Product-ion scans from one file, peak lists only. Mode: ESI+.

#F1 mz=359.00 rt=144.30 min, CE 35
MZ|abundance
114.86|219
244.82|167
285.96|223
287.08|237
288.03|208
289.00|303
298.29|140
298.94|242
299.96|152
300.73|151
302.91|187
314.27|279
315.01|418
315.94|213
316.87|167
317.87|376
332.75|230
335.20|295
335.96|441
340.96|387
346.72|207
358.73|1000

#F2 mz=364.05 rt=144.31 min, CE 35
MZ|abundance
246.92|125
273.86|124
289.95|166
291.83|217
304.12|130
305.17|140
305.95|197
307.91|121
318.88|325
319.76|966
320.93|192
322.94|203
335.75|262
336.90|125
337.77|110
338.67|118
340.71|312
345.93|415
349.16|131
350.89|121
360.17|141
363.80|1000

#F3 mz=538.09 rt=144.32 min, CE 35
MZ|abundance
221.11|31
222.12|17
223.11|13
238.75|15
281.12|328
282.06|294
283.15|164
296.82|18
298.77|505
299.91|389
300.80|181
342.13|13
343.16|10
358.56|15
359.74|24
415.03|34
416.13|58
417.01|45
493.80|17
519.33|102
520.00|1000
520.92|506

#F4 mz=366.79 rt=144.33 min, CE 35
MZ|abundance
239.81|191
278.80|138
292.99|163
294.91|164
309.86|214
310.94|138
321.94|241
322.96|588
323.90|315
325.04|365
325.91|164
338.99|217
340.77|476
343.16|163
343.85|248
347.89|701
349.09|724
350.78|144
356.92|129
358.41|193
361.70|138
366.79|1000

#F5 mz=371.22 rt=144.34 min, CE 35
MZ|abundance
283.07|33
296.99|34
299.00|39
300.98|23
303.58|28
306.83|19
308.98|23
311.31|43
326.78|112
327.97|47
329.25|58
329.96|74
344.88|40
345.87|43
347.21|37
347.89|69
352.31|27
353.01|129
355.09|1000
361.09|26
362.05|27
371.40|19

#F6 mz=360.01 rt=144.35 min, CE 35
MZ|abundance
243.99|201
250.80|131
270.36|126
285.56|149
286.94|120
287.75|248
288.93|224
299.29|229
303.08|143
315.16|154
316.00|403
316.98|207
317.84|136
318.78|291
332.00|210
333.92|261
336.25|135
336.95|480
341.64|720
349.81|118
350.68|208
359.69|1000

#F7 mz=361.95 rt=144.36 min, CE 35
MZ|abundance
273.08|141
288.88|247
290.01|205
290.94|131
300.92|114
304.06|108
316.87|276
317.90|451
318.93|259
319.85|112
320.83|251
333.41|123
334.62|151
335.60|253
336.80|130
338.81|238
343.35|205
344.09|174
349.87|146
355.16|141
356.58|141
361.74|1000

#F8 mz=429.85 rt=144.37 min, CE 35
MZ|abundance
208.88|50
319.06|268
340.01|46
340.97|505
342.06|201
356.12|47
357.09|79
357.90|106
358.70|1000
359.84|303
369.09|79
373.47|53
385.83|87
386.95|113
387.87|48
388.97|54
403.80|63
406.70|142
411.08|86
412.07|90
420.99|72
429.81|74

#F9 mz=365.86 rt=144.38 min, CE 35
MZ|abundance
245.02|189
277.78|216
291.03|187
293.85|260
304.04|221
305.12|197
307.01|223
310.07|233
321.83|767
322.73|372
323.42|251
324.86|208
339.17|189
339.83|382
340.97|305
341.72|199
342.74|466
347.25|555
348.02|459
356.83|227
358.73|208
365.90|1000

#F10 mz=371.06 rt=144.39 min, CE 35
MZ|abundance
282.86|70
298.84|82
299.87|89
310.11|64
311.16|170
314.86|108
326.88|282
327.94|136
329.06|142
329.99|110
342.74|71
343.97|102
344.75|82
345.93|83
346.80|65
347.79|228
352.93|410
355.09|1000
355.96|60
359.64|82
361.78|81
370.80|740

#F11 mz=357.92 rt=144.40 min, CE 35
MZ|abundance
114.90|685
132.84|485
244.97|1000
269.14|298
283.37|332
284.66|219
285.94|283
286.94|892
287.97|260
290.96|165
299.43|147
313.06|180
313.95|248
314.88|218
315.88|245
316.91|180
331.96|273
334.80|560
339.27|260
340.14|249
352.22|149
357.93|454

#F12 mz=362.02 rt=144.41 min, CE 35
MZ|abundance
245.00|177
272.99|171
287.97|292
289.27|250
290.10|180
290.85|250
301.89|209
305.03|166
317.03|321
317.83|968
318.84|601
319.78|254
320.88|308
333.96|157
334.87|253
335.81|333
336.78|171
338.77|456
343.66|645
349.80|160
352.28|316
361.84|1000

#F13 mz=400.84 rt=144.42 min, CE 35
MZ|abundance
256.10|259
315.85|231
323.23|200
324.65|295
325.98|234
327.05|219
327.83|222
341.05|351
343.26|230
355.76|466
356.82|358
358.07|235
359.14|338
359.88|296
374.93|313
377.06|437
377.85|296
381.86|705
383.06|638
385.13|263
388.47|255
401.00|1000

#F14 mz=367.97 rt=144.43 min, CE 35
MZ|abundance
241.03|245
277.94|387
293.87|365
295.95|395
297.07|356
297.78|276
311.86|287
323.28|246
324.02|503
324.72|312
326.11|596
326.98|223
339.90|199
341.66|247
342.82|365
344.10|409
344.94|434
349.09|305
349.83|1000
362.94|327
366.24|219
367.86|947

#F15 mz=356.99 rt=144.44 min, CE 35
MZ|abundance
268.01|100
269.07|302
281.97|114
284.59|190
286.18|421
286.90|767
312.97|360
313.82|111
314.91|111
315.87|102
328.63|117
329.80|107
330.77|108
331.90|124
333.55|220
338.25|159
339.05|269
341.27|106
346.53|117
347.97|101
354.30|101
356.75|1000

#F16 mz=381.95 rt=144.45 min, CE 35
MZ|abundance
291.03|295
291.91|303
308.01|249
310.00|191
311.10|154
321.14|155
325.03|293
336.80|266
337.91|517
339.01|384
340.06|349
341.15|303
355.59|394
356.90|305
358.18|243
359.04|229
363.12|284
364.04|476
372.56|362
377.00|207
378.40|141
381.94|1000

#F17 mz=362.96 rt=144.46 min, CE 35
MZ|abundance
287.01|98
288.26|112
289.00|103
290.12|157
290.85|188
303.94|155
305.16|106
305.98|167
317.82|366
318.89|827
319.79|360
321.84|168
334.92|257
336.76|157
339.82|288
344.03|166
344.80|342
347.19|114
352.92|98
353.78|131
357.71|146
362.79|1000

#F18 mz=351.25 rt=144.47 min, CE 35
MZ|abundance
274.78|334
276.82|129
278.81|151
289.98|116
290.93|110
294.11|128
294.89|130
296.35|121
305.89|114
306.96|646
307.86|498
308.77|152
309.92|314
322.88|322
323.81|120
324.90|243
325.79|155
327.69|1000
333.01|527
339.22|161
342.14|154
345.77|127

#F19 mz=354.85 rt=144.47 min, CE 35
MZ|abundance
264.00|34
264.90|29
267.07|271
268.96|115
282.96|33
284.98|1000
294.08|34
310.20|46
310.87|112
311.98|46
312.98|57
326.79|80
328.10|68
328.86|61
330.99|35
331.92|59
336.10|75
337.05|88
339.10|78
344.67|85
345.72|40
354.94|250

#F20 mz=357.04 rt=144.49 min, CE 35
MZ|abundance
268.25|70
268.96|154
282.99|83
284.86|173
286.03|157
287.08|704
296.95|74
299.30|114
312.94|271
315.37|111
329.07|75
330.84|188
331.92|78
333.80|171
338.15|70
338.95|265
339.81|72
342.97|70
347.01|72
347.72|113
351.53|85
356.88|1000

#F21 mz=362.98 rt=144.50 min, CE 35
MZ|abundance
289.01|133
290.16|125
290.91|139
292.01|120
303.14|112
304.13|131
305.16|93
307.06|177
317.79|232
318.95|1000
319.95|396
321.85|180
334.50|119
336.59|342
337.88|118
339.02|146
339.97|302
344.93|397
352.49|114
355.06|115
357.90|156
362.85|887

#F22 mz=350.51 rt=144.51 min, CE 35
MZ|abundance
261.93|173
273.91|232
275.96|291
276.95|185
279.01|185
289.96|257
291.07|192
293.90|190
305.93|580
306.89|388
308.06|443
308.93|626
321.91|345
323.86|274
324.66|301
325.88|262
326.77|1000
327.65|229
331.96|854
332.92|170
344.37|205
350.81|361

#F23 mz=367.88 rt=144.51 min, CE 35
MZ|abundance
148.98|211
279.91|277
294.00|236
295.89|214
297.93|287
305.84|193
307.01|197
311.25|194
324.03|412
324.96|243
326.02|552
326.86|374
341.88|448
342.72|245
343.81|541
344.75|380
349.33|801
350.10|550
357.97|232
362.80|314
363.85|179
367.85|1000

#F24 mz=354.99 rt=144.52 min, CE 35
MZ|abundance
266.98|243
268.92|66
284.99|1000
296.17|22
298.00|23
310.30|44
311.01|128
311.91|28
312.94|38
313.99|36
326.86|57
328.18|23
328.92|81
329.77|27
330.81|32
331.85|54
336.28|36
337.13|106
339.11|50
344.64|58
345.90|59
354.77|240

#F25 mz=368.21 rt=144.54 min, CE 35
MZ|abundance
177.02|139
279.86|142
292.08|122
293.71|211
295.96|147
297.12|209
297.82|113
298.67|120
306.65|167
307.98|115
311.86|223
323.99|545
324.84|226
326.14|148
326.88|307
340.74|151
341.74|113
342.62|121
344.69|643
349.91|693
362.61|155
367.95|1000

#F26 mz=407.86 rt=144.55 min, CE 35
MZ|abundance
317.06|162
317.88|1000
318.80|210
333.92|173
334.76|145
335.76|547
338.79|151
347.85|143
351.06|166
354.89|127
362.96|273
363.76|364
364.94|214
365.92|154
366.96|231
379.65|354
384.79|229
389.03|236
390.01|422
398.29|128
405.42|129
407.79|779

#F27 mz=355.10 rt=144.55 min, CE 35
MZ|abundance
264.74|31
266.96|210
268.98|104
282.66|52
284.96|1000
292.99|23
296.02|29
310.79|164
311.90|45
312.91|41
313.96|45
326.90|69
328.44|79
329.69|36
331.89|107
336.30|23
337.02|112
339.19|52
341.04|25
344.67|69
345.33|29
354.85|359

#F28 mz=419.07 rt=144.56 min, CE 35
MZ|abundance
127.05|235
149.00|319
274.71|470
293.19|296
343.90|264
344.92|273
345.92|259
347.57|293
359.39|223
360.12|264
367.13|250
374.87|674
375.96|280
377.08|356
378.00|361
392.78|270
395.78|343
400.38|437
401.86|225
410.00|495
412.31|270
418.78|1000

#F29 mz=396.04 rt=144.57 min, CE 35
MZ|abundance
277.36|151
277.97|621
306.01|179
321.38|224
321.99|785
325.29|154
335.36|148
336.11|124
338.91|229
339.94|1000
351.80|350
352.76|453
354.13|607
354.88|254
367.68|179
369.70|214
370.55|141
372.82|384
377.24|238
377.88|271
386.79|227
395.84|586

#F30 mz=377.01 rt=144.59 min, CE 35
MZ|abundance
303.99|152
304.85|169
316.01|195
317.29|296
319.02|213
320.99|225
331.98|355
332.84|1000
333.82|477
335.17|194
335.98|476
349.02|152
349.93|152
350.99|324
352.79|132
353.74|667
358.30|183
359.09|437
366.72|211
367.54|170
374.31|151
376.83|910
